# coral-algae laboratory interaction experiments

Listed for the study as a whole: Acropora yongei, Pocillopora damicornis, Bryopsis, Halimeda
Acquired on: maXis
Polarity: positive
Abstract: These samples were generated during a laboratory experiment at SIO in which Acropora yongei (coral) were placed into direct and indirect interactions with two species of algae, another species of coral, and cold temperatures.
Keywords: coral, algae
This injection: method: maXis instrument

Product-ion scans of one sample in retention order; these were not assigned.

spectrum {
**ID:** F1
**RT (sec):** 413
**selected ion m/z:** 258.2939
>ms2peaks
127.0470: 33
129.0425: 43
136.9341: 51
144.9099: 32
145.9577: 35
158.9267: 53
162.9202: 35
162.9737: 37
163.9345: 37
164.9281: 33
174.9422: 33
177.9184: 43
194.9068: 45
198.9301: 100
199.9263: 50
208.9353: 33
212.9251: 52
216.9368: 61
230.9223: 35
232.9843: 37
236.9399: 35
254.9650: 37
}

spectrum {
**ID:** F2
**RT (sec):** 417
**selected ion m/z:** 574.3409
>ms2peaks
184.0815: 9
189.1454: 7
197.0141: 6
207.9993: 25
270.3159: 100
271.3171: 19
272.3239: 11
315.2764: 10
367.3279: 10
367.3663: 11
368.3844: 7
386.1778: 7
414.2980: 7
458.3842: 7
464.8170: 7
469.2758: 9
475.1655: 8
484.9753: 7
487.2798: 22
488.2735: 16
495.9341: 8
526.2243: 6
}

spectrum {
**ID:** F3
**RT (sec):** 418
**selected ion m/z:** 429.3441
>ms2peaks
159.9697: 45
181.0210: 42
181.0879: 40
235.9155: 42
244.1517: 40
249.0847: 51
256.9590: 44
260.9228: 49
275.0532: 43
285.1716: 41
303.8806: 41
306.9032: 39
319.8471: 40
325.3319: 40
336.2736: 39
338.8963: 46
341.8453: 41
352.8835: 64
383.1818: 100
385.1839: 41
401.1877: 56
407.6805: 50
}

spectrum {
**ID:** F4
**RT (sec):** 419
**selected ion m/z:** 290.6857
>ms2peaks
131.0014: 26
136.9263: 45
149.0293: 54
157.9244: 28
159.0508: 28
162.9422: 27
184.0748: 100
184.2183: 28
187.1061: 31
192.9559: 63
196.9854: 26
197.8933: 29
198.9659: 26
202.9369: 26
205.8874: 30
206.9071: 27
210.9725: 46
229.0889: 37
233.8955: 26
260.9262: 27
273.1641: 28
280.9039: 29
}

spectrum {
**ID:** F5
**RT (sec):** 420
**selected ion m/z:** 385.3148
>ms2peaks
130.0829: 68
183.0141: 56
192.9822: 63
219.9085: 56
232.0928: 61
233.9228: 55
235.9860: 62
255.0506: 69
270.3357: 69
272.8750: 56
280.0915: 57
290.8876: 58
294.3224: 65
294.8752: 57
304.9700: 63
310.1547: 65
310.8852: 100
314.2225: 61
322.3555: 62
326.2113: 62
333.1095: 56
368.1982: 63
}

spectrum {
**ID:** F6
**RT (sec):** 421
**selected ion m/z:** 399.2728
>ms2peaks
141.1103: 56
193.1532: 50
212.9211: 50
225.1277: 50
247.0054: 55
263.9340: 48
266.9268: 52
284.1181: 59
295.1308: 54
302.8588: 66
304.8932: 48
310.1577: 65
314.1268: 50
321.6700: 50
347.2440: 54
349.2698: 55
357.1701: 49
375.1906: 100
389.0471: 70
391.2305: 51
395.0187: 59
397.1831: 48
}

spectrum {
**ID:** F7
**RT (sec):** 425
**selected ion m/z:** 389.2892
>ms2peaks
98.9755: 62
112.9948: 60
133.9641: 66
136.9234: 55
193.1058: 57
194.1238: 62
225.1272: 57
235.0849: 55
250.9009: 57
273.8437: 58
274.8976: 55
297.1762: 61
300.8823: 78
311.0330: 64
316.9019: 74
318.9189: 91
320.0201: 58
328.8813: 57
333.9797: 58
369.2120: 68
371.2450: 100
387.2411: 73
}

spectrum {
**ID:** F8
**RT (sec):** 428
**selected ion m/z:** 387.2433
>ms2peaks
105.0090: 40
131.9608: 38
136.9355: 39
183.0275: 41
192.9628: 51
212.8430: 36
222.8903: 41
238.8747: 40
245.0909: 38
250.9017: 39
263.8697: 35
273.8676: 50
278.9546: 36
284.9200: 38
300.8906: 46
310.0670: 46
311.2023: 36
355.8589: 35
366.4453: 35
369.2016: 62
384.8591: 35
385.2987: 100
}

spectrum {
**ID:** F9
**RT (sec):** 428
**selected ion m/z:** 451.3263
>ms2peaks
105.0844: 51
129.0762: 46
140.1461: 51
147.0448: 46
174.0963: 61
184.0672: 50
240.8854: 49
251.0718: 50
251.1399: 49
290.0776: 48
313.0147: 54
333.2007: 66
334.1080: 56
342.2352: 55
368.0417: 57
400.2773: 83
406.2248: 47
414.8426: 65
415.2755: 46
416.7831: 46
433.3002: 100
434.3004: 68
}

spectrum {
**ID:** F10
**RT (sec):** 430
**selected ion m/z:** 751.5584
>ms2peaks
104.1102: 70
161.1383: 71
184.0183: 87
220.1056: 67
269.9397: 63
296.2144: 71
327.2025: 68
387.2159: 76
401.2705: 60
405.2109: 71
513.4822: 62
534.2312: 84
595.5815: 92
611.4007: 63
616.4500: 60
623.9411: 60
627.7560: 60
629.4358: 63
668.7272: 60
672.4856: 78
711.4018: 78
712.3970: 100
}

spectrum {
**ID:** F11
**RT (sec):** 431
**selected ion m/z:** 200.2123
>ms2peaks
108.0436: 36
116.9720: 41
117.0675: 38
119.9286: 33
120.9537: 47
122.9473: 60
137.9491: 37
138.9532: 100
139.9575: 36
140.9566: 37
144.9285: 41
156.9611: 99
157.9739: 35
158.9475: 36
160.1177: 40
161.9822: 35
167.9625: 55
174.9717: 40
175.9739: 34
176.9722: 35
178.9322: 36
194.9197: 66
}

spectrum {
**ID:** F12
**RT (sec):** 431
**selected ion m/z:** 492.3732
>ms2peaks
105.0678: 24
155.0167: 22
188.0040: 19
192.9954: 24
219.0507: 20
235.0651: 21
266.1215: 19
281.1197: 21
309.1321: 19
315.1773: 22
320.3284: 100
321.3351: 78
334.1797: 19
338.3486: 41
340.8638: 20
383.1477: 19
384.8073: 20
392.8320: 24
450.8173: 22
464.7480: 20
474.3593: 21
489.3102: 20
}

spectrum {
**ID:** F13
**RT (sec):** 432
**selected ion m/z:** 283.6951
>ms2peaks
78.0035: 53
104.1059: 99
114.9945: 49
125.0066: 62
125.9710: 65
132.9628: 50
134.9464: 53
165.0764: 65
184.0290: 50
209.8886: 50
216.9578: 57
222.0240: 52
230.9427: 51
242.8988: 100
245.0810: 51
245.1464: 50
251.8942: 49
255.1135: 51
260.9061: 50
262.9270: 54
263.1000: 81
281.1632: 54
}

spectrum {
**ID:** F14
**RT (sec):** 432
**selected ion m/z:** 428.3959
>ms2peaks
105.0740: 43
109.1044: 46
111.1239: 48
115.0201: 42
121.1139: 49
144.1001: 68
177.0226: 40
179.9843: 40
192.9624: 45
193.0535: 44
203.9488: 42
211.0134: 49
247.1083: 44
290.8936: 48
311.2953: 100
322.9261: 43
327.2563: 48
328.8876: 53
340.2636: 41
342.8711: 49
369.2960: 59
385.1877: 41
}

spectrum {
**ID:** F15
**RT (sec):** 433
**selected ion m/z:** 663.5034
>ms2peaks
104.1125: 52
115.0542: 50
121.0220: 54
170.9389: 57
229.1094: 52
300.8674: 62
308.0195: 50
353.1556: 54
355.1872: 50
367.3482: 52
368.3118: 59
400.6812: 52
403.0605: 53
421.2262: 57
450.4757: 51
473.2841: 74
499.8289: 54
513.2249: 100
543.2526: 54
557.2808: 65
559.5782: 58
616.3163: 95
}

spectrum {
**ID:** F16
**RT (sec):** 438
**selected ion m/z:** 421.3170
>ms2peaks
106.0729: 12
118.9878: 11
135.0180: 13
147.0420: 19
180.1204: 11
184.0737: 11
204.1107: 12
210.1306: 14
252.0646: 12
272.9039: 12
290.9208: 12
295.1989: 13
343.1878: 12
353.2144: 15
355.2322: 11
355.8770: 11
367.1933: 15
378.9875: 12
385.2735: 16
403.2783: 100
404.2841: 26
405.2899: 12
}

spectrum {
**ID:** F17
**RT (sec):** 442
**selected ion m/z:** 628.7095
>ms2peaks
159.1333: 59
288.2179: 77
341.8598: 57
342.1870: 76
408.1339: 80
419.8282: 67
469.0317: 61
510.6617: 59
517.6583: 60
528.7589: 67
532.2115: 57
549.1761: 59
565.1930: 59
566.7927: 84
575.1157: 59
582.9087: 63
583.3002: 60
592.6597: 72
603.1017: 59
606.6859: 61
609.1957: 100
619.1583: 60
}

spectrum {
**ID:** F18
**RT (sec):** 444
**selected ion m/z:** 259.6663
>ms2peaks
115.9711: 40
143.9969: 45
148.0716: 51
170.9547: 45
174.9457: 54
179.0869: 38
179.1374: 55
181.1601: 39
188.0944: 42
193.9499: 40
194.9063: 64
197.0996: 50
198.9189: 100
199.9288: 43
200.9256: 45
207.1171: 45
210.0791: 39
216.9328: 77
218.9326: 55
226.9332: 41
234.1431: 48
252.9654: 45
}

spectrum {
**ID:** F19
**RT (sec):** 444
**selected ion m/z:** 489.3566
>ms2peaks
103.9562: 47
122.9811: 52
133.9852: 44
135.1129: 58
176.9978: 47
284.0111: 47
356.8271: 64
364.8484: 50
374.8312: 45
375.3279: 64
375.8172: 53
383.1540: 47
392.8319: 100
393.8503: 56
395.6555: 45
396.8563: 46
410.8552: 61
413.2316: 50
419.2950: 47
428.8600: 56
471.3135: 91
487.3493: 77
}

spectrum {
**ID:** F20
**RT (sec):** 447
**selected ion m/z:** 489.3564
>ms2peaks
109.1003: 26
140.1460: 26
177.9976: 32
181.1546: 27
215.0762: 26
220.9383: 33
221.1984: 29
234.9057: 29
240.9290: 29
334.8930: 26
350.8805: 54
369.2097: 88
393.8255: 42
401.1812: 33
410.8320: 35
410.8751: 26
412.8588: 34
426.2399: 27
471.3076: 79
487.2725: 26
487.3578: 100
487.4437: 37
}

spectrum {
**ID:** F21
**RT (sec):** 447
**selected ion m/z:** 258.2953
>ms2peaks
105.0027: 22
106.0730: 26
110.0410: 29
127.9109: 24
129.0445: 27
129.0648: 25
162.9480: 27
178.9351: 22
192.9018: 22
195.9122: 21
196.9097: 23
198.9343: 100
200.9226: 24
200.9594: 24
212.9174: 25
216.9351: 22
216.9597: 31
217.9284: 25
218.9349: 32
230.9429: 27
235.9276: 22
236.9364: 24
}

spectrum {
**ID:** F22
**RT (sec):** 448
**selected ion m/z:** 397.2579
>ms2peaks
103.0538: 19
111.0442: 23
133.1003: 20
135.1172: 18
139.0159: 18
161.1306: 20
166.0279: 22
166.9977: 19
171.0401: 18
179.1077: 21
192.9705: 25
193.0542: 18
197.0880: 19
220.1171: 21
231.0912: 21
250.9199: 20
271.1317: 100
289.1430: 19
291.1919: 22
341.1813: 97
342.1768: 28
359.2640: 25
}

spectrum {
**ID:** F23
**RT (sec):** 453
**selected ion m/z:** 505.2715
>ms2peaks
51.0352: 13
127.0458: 19
211.0421: 13
219.0554: 13
241.9195: 14
257.1942: 17
279.1316: 12
314.1368: 12
321.0526: 21
333.1628: 13
354.1385: 13
355.1586: 100
355.1985: 13
357.1889: 18
368.0711: 14
368.1485: 51
368.6579: 15
373.1743: 21
375.4232: 14
378.0163: 14
424.7166: 13
503.3583: 28
}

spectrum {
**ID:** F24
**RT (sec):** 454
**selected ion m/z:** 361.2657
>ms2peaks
102.9590: 54
104.9655: 67
116.0694: 48
118.0699: 48
122.9721: 69
147.0472: 53
166.0561: 49
176.9008: 51
194.9086: 74
198.1360: 53
218.1218: 54
218.8904: 48
223.0958: 72
241.1129: 72
259.1306: 100
272.8938: 58
274.8613: 52
284.8707: 55
316.1451: 53
317.1815: 66
318.1931: 56
320.8854: 64
}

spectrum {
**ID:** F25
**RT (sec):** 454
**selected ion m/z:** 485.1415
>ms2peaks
104.1062: 44
121.0983: 37
129.1030: 40
184.0774: 45
231.9164: 36
242.1175: 40
299.1640: 45
302.8029: 53
341.1834: 49
344.3523: 46
350.8706: 42
353.8617: 41
374.8122: 40
396.4299: 58
398.8523: 38
407.1818: 37
410.8359: 100
415.1599: 39
428.9031: 41
437.2398: 43
468.4289: 39
470.2631: 45
}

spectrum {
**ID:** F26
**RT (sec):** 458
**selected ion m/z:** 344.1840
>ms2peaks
143.0804: 100
168.0782: 48
170.0662: 50
171.1101: 55
183.1127: 77
185.1243: 80
190.0757: 47
194.1220: 54
196.0925: 54
205.1141: 49
233.1196: 61
239.0488: 50
245.1334: 57
249.0837: 47
260.1324: 49
263.0908: 47
267.1437: 50
270.1383: 45
271.1195: 54
273.1266: 47
285.1403: 45
293.2033: 45
}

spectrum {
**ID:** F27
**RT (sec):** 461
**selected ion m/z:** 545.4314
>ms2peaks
99.0486: 84
153.0892: 72
186.0271: 91
265.8584: 81
271.1129: 70
275.0587: 88
292.8958: 69
295.1989: 67
304.8644: 100
308.1153: 70
330.9849: 95
354.3476: 83
370.9598: 69
399.0740: 70
399.2766: 84
405.4340: 81
411.8563: 70
424.8113: 84
449.3150: 72
451.4710: 86
472.8225: 73
478.3157: 70
}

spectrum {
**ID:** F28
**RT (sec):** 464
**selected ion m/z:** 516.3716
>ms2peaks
120.9638: 30
135.0065: 15
147.0474: 14
158.9830: 15
176.9918: 69
184.0723: 19
192.9542: 14
195.0065: 15
199.1114: 16
263.2141: 15
304.1159: 16
338.1973: 14
350.0094: 17
360.2222: 15
385.2447: 14
406.8294: 14
473.3032: 100
473.3559: 22
474.3011: 48
475.3181: 27
480.7639: 14
485.3301: 15
}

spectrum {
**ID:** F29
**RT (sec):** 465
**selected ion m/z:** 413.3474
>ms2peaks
88.0725: 18
97.9813: 17
112.9898: 18
130.9964: 19
135.1405: 20
136.9330: 17
158.9946: 19
195.1394: 18
203.0697: 20
260.9965: 20
276.9158: 18
280.8102: 19
293.1702: 18
295.1956: 100
296.1961: 32
297.1151: 19
302.8380: 18
313.2099: 32
352.8771: 20
367.1856: 40
379.9677: 18
388.8432: 18
}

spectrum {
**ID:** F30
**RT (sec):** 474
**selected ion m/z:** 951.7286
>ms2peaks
163.1100: 16
187.1135: 18
300.8995: 15
303.7444: 15
322.1971: 12
326.1059: 13
343.1918: 100
344.1965: 43
361.2012: 17
362.1939: 15
472.7408: 16
495.2870: 16
627.1273: 12
649.4078: 17
653.3367: 18
654.3413: 29
655.3623: 14
745.5043: 16
748.8792: 13
844.5507: 15
865.3560: 16
898.5191: 13
}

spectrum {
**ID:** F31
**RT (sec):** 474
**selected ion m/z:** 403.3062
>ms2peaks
124.0125: 16
130.8891: 16
135.0778: 18
159.1078: 16
162.9425: 15
167.0875: 17
172.1286: 16
184.1340: 15
195.0862: 17
199.1250: 15
230.9696: 16
258.0301: 18
264.1013: 15
276.9185: 16
281.1061: 18
295.1541: 16
297.1213: 17
315.2547: 16
341.3813: 20
343.1943: 100
344.1923: 22
385.2850: 19
}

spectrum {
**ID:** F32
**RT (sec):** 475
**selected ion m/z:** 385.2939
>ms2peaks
98.9747: 44
115.0072: 26
115.0520: 26
119.0874: 26
131.0918: 28
141.0227: 30
146.0676: 28
161.0574: 25
162.9198: 26
165.0252: 28
180.9591: 26
193.0423: 29
207.0266: 25
216.0906: 26
217.1121: 25
225.1363: 26
233.1018: 31
269.0745: 28
273.1304: 26
343.1959: 100
344.2018: 31
350.4071: 28
}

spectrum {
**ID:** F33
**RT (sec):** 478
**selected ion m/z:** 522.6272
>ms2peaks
142.0753: 41
143.0819: 41
144.0681: 40
150.9739: 43
155.0044: 39
179.1477: 35
283.8932: 52
295.9541: 36
308.3217: 51
330.8770: 36
341.3559: 38
345.1387: 36
345.1793: 37
354.2359: 48
363.3264: 45
369.2119: 52
395.4806: 46
397.8246: 40
416.2990: 38
424.9637: 49
447.2310: 100
456.8056: 45
}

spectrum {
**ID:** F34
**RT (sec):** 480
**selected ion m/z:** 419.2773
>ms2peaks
125.0130: 44
134.0906: 47
147.1258: 49
165.0557: 46
170.1078: 44
185.9106: 48
201.1582: 42
222.9169: 44
247.2079: 44
343.1969: 49
344.1986: 43
351.1664: 48
363.2827: 76
367.1920: 63
369.2058: 53
370.2324: 53
371.2089: 72
372.2056: 67
387.2290: 99
388.2277: 100
405.2266: 80
417.2335: 42
}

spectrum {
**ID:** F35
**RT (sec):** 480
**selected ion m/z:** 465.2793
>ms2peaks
179.1368: 5
206.9949: 5
211.0679: 5
243.0586: 6
297.1829: 6
324.8433: 5
331.2608: 9
347.2228: 5
360.6706: 5
363.2828: 9
369.2094: 5
371.2202: 10
387.2205: 19
389.2431: 7
401.2292: 9
405.2359: 7
419.2433: 8
437.2893: 5
447.2410: 100
447.3387: 5
448.2436: 50
448.3005: 7
}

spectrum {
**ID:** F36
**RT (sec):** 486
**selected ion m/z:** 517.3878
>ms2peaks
140.1458: 44
215.9194: 47
281.1730: 42
302.1426: 39
325.0121: 41
349.3659: 48
351.2152: 48
369.1973: 39
376.8732: 43
383.2586: 100
390.8958: 42
406.7969: 38
406.8611: 38
424.8203: 40
429.4304: 38
443.7828: 45
450.9355: 41
474.8098: 61
499.3488: 45
500.3536: 47
502.7665: 48
515.3667: 48
}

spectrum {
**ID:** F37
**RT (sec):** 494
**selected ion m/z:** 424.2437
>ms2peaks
119.0856: 20
151.1502: 20
152.1221: 18
165.1277: 18
169.0959: 17
190.1642: 18
209.0717: 18
215.0880: 21
286.8897: 18
295.1891: 19
305.2130: 18
313.1626: 23
313.1777: 17
324.2283: 18
328.2213: 17
342.1818: 24
343.6967: 18
355.1631: 100
357.8447: 19
371.2408: 17
373.1683: 30
387.0304: 21
}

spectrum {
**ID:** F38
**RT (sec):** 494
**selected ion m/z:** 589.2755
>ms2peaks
111.0800: 83
132.9974: 63
165.1686: 64
169.0959: 57
196.9907: 76
255.0916: 51
367.1914: 53
454.8840: 51
460.8184: 77
478.9482: 69
482.3436: 65
492.9417: 60
501.2040: 48
501.3152: 80
504.2932: 53
505.8034: 67
526.2339: 63
527.4570: 79
529.2400: 68
530.2596: 56
547.3155: 56
587.2167: 100
}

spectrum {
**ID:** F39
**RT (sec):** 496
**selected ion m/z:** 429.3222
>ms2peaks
118.9214: 17
140.9844: 19
149.0820: 16
157.0185: 19
162.9474: 20
175.1154: 19
177.0281: 20
249.0738: 18
262.0511: 18
263.8791: 18
292.8707: 16
299.1830: 29
313.1023: 19
315.1205: 17
325.1811: 17
328.8770: 19
365.1216: 17
397.2433: 16
411.2932: 100
412.2944: 60
412.3268: 16
427.3363: 48
}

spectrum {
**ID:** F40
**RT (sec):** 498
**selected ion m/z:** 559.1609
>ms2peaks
123.8955: 37
249.1755: 46
277.1883: 53
279.1435: 40
299.2057: 36
301.2131: 100
302.2174: 61
315.1283: 35
325.0125: 38
343.1990: 38
350.2178: 43
386.2287: 49
387.1905: 42
401.1790: 36
406.7132: 39
447.0477: 38
485.3652: 38
509.3819: 35
516.4465: 35
542.4144: 37
556.5867: 38
557.3944: 35
}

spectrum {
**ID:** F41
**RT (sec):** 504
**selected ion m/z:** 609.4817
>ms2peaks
95.0807: 50
108.0893: 43
122.1030: 47
138.1082: 58
138.1363: 65
141.0773: 48
145.0509: 50
163.1411: 45
170.1084: 50
185.1449: 49
195.1118: 45
215.1989: 46
235.1741: 45
268.9969: 56
293.0650: 49
307.2280: 100
307.2621: 45
308.2300: 47
352.2974: 51
359.2625: 61
424.8418: 44
501.0618: 51
}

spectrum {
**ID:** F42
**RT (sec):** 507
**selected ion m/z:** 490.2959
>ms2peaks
105.1084: 53
133.0771: 47
152.9515: 50
193.1221: 53
209.0306: 53
211.0620: 55
220.0784: 100
258.1225: 50
260.1195: 66
297.1793: 48
326.2025: 90
382.8446: 89
383.1470: 72
422.1111: 65
422.4706: 47
423.3400: 54
458.2765: 51
465.1716: 52
466.7852: 49
487.3565: 69
488.3072: 52
488.4969: 56
}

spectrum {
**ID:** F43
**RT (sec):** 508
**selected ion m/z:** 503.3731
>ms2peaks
125.0977: 53
242.1331: 57
253.8828: 77
305.1671: 73
306.2795: 73
318.1953: 56
323.2232: 100
340.8492: 55
341.1797: 57
341.2339: 68
346.3994: 61
379.1500: 55
394.0428: 58
398.2611: 55
425.6731: 70
433.2168: 64
453.0067: 66
471.3198: 56
479.4479: 57
500.1755: 60
501.3539: 66
501.3608: 57
}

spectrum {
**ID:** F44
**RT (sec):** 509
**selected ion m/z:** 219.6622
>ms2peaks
98.9760: 8
99.0669: 9
109.1067: 10
112.9878: 13
115.0226: 15
125.8910: 14
129.1057: 14
131.0041: 100
134.9444: 14
134.9998: 12
136.9589: 13
141.0161: 12
149.0070: 15
152.9449: 11
164.9236: 20
189.1049: 9
195.0814: 22
212.9331: 4
213.0956: 14
}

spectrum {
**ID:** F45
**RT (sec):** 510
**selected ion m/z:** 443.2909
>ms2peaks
112.9887: 15
125.0025: 14
219.1250: 15
224.8865: 16
236.1265: 17
239.0500: 15
283.2313: 15
323.1735: 14
323.2268: 100
323.3022: 14
324.2312: 14
327.2207: 15
339.8306: 20
341.2339: 85
342.2332: 36
343.2535: 35
345.2765: 14
359.2375: 20
360.2381: 15
361.2539: 24
365.0425: 14
405.2239: 21
}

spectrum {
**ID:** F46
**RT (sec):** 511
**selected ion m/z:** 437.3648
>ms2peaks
98.9759: 60
101.0597: 54
125.0025: 52
135.1200: 66
145.1038: 46
156.9466: 62
167.0239: 56
184.0727: 100
202.0204: 57
244.1489: 45
261.1512: 50
266.2712: 54
280.8307: 63
291.1692: 67
314.2190: 48
317.8488: 46
328.2434: 51
341.2456: 72
354.2708: 54
387.1639: 45
399.2151: 46
417.3030: 51
}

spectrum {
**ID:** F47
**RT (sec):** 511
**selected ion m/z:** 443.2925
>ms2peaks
136.0924: 18
143.0776: 22
163.0828: 22
175.0868: 26
176.9966: 26
191.0428: 18
246.1006: 18
272.2449: 18
291.1013: 17
300.8904: 17
323.2232: 100
324.2474: 22
341.2336: 70
342.2381: 25
343.2292: 18
359.2531: 47
364.8488: 19
367.1937: 17
382.8572: 19
425.2603: 23
431.1928: 15
441.3542: 16
}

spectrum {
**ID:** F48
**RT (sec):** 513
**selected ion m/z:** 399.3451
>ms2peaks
105.0639: 28
111.0423: 34
123.0825: 38
134.0403: 38
160.8837: 28
165.0332: 40
184.0994: 40
226.9181: 27
249.1756: 39
269.0522: 31
287.1321: 29
296.3001: 32
309.2201: 31
319.8968: 35
323.2266: 40
330.1475: 31
334.1876: 38
335.9599: 31
365.2585: 32
374.2730: 34
396.4551: 49
397.4667: 100
}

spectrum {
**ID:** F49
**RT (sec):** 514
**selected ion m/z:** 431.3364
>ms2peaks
133.0956: 38
135.0755: 26
138.0658: 33
139.0041: 29
154.9746: 39
158.9658: 76
180.1468: 32
191.1437: 27
210.0842: 35
219.1712: 31
301.8867: 37
321.1489: 25
326.9251: 32
347.2214: 49
347.2459: 26
350.8425: 25
364.8626: 44
374.3068: 33
392.3197: 26
413.3004: 100
414.3129: 46
429.3106: 26
}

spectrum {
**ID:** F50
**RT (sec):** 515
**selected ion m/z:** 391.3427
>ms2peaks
95.0841: 15
101.8924: 15
119.0904: 25
121.0568: 16
121.1052: 15
123.1131: 17
124.1209: 19
124.9996: 17
133.1001: 14
149.0196: 15
177.1333: 16
179.1418: 100
179.1666: 25
274.8774: 15
292.2543: 14
303.2281: 14
312.8797: 20
313.1540: 14
317.2237: 16
331.3214: 18
335.2506: 16
360.3080: 14
}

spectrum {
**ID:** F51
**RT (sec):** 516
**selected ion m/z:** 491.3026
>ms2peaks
117.0652: 30
135.1100: 29
185.1388: 35
199.1585: 32
211.0678: 31
288.9315: 57
299.2393: 27
307.1842: 28
323.2255: 31
326.1918: 28
360.8604: 31
400.8409: 42
405.1498: 27
421.1885: 28
433.2697: 31
442.1919: 30
448.4810: 28
475.2632: 39
475.2784: 46
475.2879: 27
489.3245: 100
489.4076: 38
}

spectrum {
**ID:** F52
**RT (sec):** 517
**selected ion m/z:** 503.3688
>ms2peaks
104.9663: 42
161.1331: 38
248.2157: 45
300.8963: 43
309.1636: 38
322.8758: 38
323.2272: 46
324.3255: 59
324.3636: 43
325.3132: 40
326.2570: 44
343.2428: 38
371.3434: 38
373.1770: 45
379.1418: 38
392.8465: 40
398.1935: 41
424.2876: 48
463.1934: 43
471.3184: 100
492.3670: 52
501.3592: 41
}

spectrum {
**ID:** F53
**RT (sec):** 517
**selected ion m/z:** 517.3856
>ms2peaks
104.9720: 66
107.0703: 55
122.9808: 59
177.1336: 52
241.2181: 59
264.8646: 65
286.0445: 61
291.6840: 62
295.1031: 52
309.9051: 63
316.8843: 65
325.0802: 65
360.8409: 53
374.3224: 56
451.4802: 62
458.0092: 66
479.2639: 58
480.2658: 58
485.3205: 69
499.3507: 63
515.3170: 55
515.3711: 100
}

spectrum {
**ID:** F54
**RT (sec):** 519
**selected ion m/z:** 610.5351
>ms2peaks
123.1142: 100
167.0648: 54
175.1760: 68
181.1922: 50
195.1700: 65
197.0800: 54
225.1635: 56
256.2773: 58
257.2426: 64
267.1738: 59
268.1593: 80
275.1850: 51
276.1489: 54
295.1856: 56
297.2045: 65
308.9335: 80
373.2353: 59
474.2779: 55
482.8065: 51
502.7986: 61
573.3245: 69
573.7816: 58
}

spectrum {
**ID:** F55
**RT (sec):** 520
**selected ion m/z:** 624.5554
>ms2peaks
95.0845: 66
144.1090: 51
148.1272: 49
163.1537: 65
165.1628: 100
175.1524: 51
185.1286: 55
207.1386: 51
220.9352: 56
225.1875: 51
247.1087: 69
255.2123: 51
309.1328: 64
322.1588: 54
355.1765: 51
380.8210: 65
425.3472: 80
476.7882: 53
494.8019: 53
555.6917: 53
585.4027: 75
621.9073: 56
}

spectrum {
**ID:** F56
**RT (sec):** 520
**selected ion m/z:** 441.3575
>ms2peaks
107.0901: 30
116.0568: 30
117.0678: 28
119.0886: 31
135.1124: 28
143.0822: 28
158.0917: 30
200.9393: 44
238.8776: 27
285.1850: 28
293.0479: 25
308.7764: 27
326.9044: 28
341.2390: 54
342.2387: 25
342.8422: 25
366.8486: 28
372.2029: 26
384.1649: 25
405.2194: 28
411.9385: 30
441.3535: 100
}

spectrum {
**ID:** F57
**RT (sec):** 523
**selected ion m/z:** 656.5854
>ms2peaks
113.1070: 38
145.0438: 43
145.1106: 38
169.1591: 78
170.1678: 33
171.0897: 34
196.1710: 37
201.0067: 33
204.1284: 44
226.9539: 63
295.1834: 50
313.2147: 37
341.2130: 48
358.2627: 37
372.2739: 63
519.5687: 37
522.5048: 34
586.4274: 34
592.7320: 38
609.3819: 42
643.4594: 34
654.5129: 100
}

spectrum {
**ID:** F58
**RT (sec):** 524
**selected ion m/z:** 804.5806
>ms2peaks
47.9374: 9
83.0378: 8
121.1273: 8
184.0752: 100
185.0814: 13
185.1720: 8
186.0757: 12
346.2040: 7
360.0529: 7
366.2625: 10
405.1995: 9
417.1442: 8
452.8553: 9
522.5967: 12
534.2733: 8
552.7431: 9
613.6749: 11
628.1703: 7
640.7297: 7
671.7907: 8
708.7009: 8
772.6694: 8
}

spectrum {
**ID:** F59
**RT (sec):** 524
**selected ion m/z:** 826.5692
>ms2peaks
184.0790: 36
186.0713: 15
189.0008: 15
203.0302: 15
275.0349: 16
275.0631: 18
288.9476: 16
349.1920: 14
444.8021: 14
504.3559: 14
525.2369: 100
526.2445: 24
531.2446: 15
551.2735: 15
571.1941: 15
643.4471: 28
673.5387: 16
687.6724: 18
767.4364: 24
768.4474: 19
781.4315: 23
782.4099: 19
}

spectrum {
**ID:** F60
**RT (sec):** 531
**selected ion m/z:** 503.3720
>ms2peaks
107.0868: 62
125.0043: 73
135.1311: 76
155.1703: 61
191.0476: 72
231.8529: 59
252.8605: 57
277.1371: 50
290.8833: 48
300.8731: 100
306.8468: 49
306.8747: 96
308.9015: 46
322.8763: 88
342.2638: 50
345.0390: 57
379.1654: 51
471.3152: 82
476.7222: 49
477.2171: 48
485.3413: 50
501.3722: 73
}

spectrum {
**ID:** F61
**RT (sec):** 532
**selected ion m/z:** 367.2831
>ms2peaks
110.0563: 70
110.0689: 72
124.0014: 92
136.9303: 90
208.8554: 12
241.1098: 86
264.1658: 78
267.2738: 78
272.0272: 92
282.8734: 90
284.8685: 66
285.1807: 66
287.1683: 100
295.0754: 60
296.3404: 74
300.8752: 74
300.9015: 78
325.2196: 40
365.1700: 64
}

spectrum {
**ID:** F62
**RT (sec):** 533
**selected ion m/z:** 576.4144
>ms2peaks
148.0372: 22
175.1018: 38
313.1479: 27
341.1986: 27
358.2619: 30
396.8532: 26
401.0705: 31
402.7690: 89
403.2558: 47
403.7640: 67
403.8105: 23
404.2210: 100
404.7272: 37
425.2501: 35
442.7943: 27
449.2815: 23
464.3487: 23
486.7622: 23
496.2784: 22
533.2448: 22
573.2656: 23
573.4418: 32
}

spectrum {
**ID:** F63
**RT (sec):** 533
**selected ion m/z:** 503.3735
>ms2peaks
161.0169: 62
198.0491: 56
205.0629: 58
208.0947: 52
235.2495: 51
265.1070: 58
292.2136: 57
313.1401: 59
318.1771: 78
323.8729: 56
324.8755: 60
341.1766: 100
379.1571: 51
395.3159: 75
396.2989: 53
407.2175: 49
433.2037: 57
467.8815: 52
469.1337: 63
485.3304: 54
486.3193: 56
501.3641: 80
}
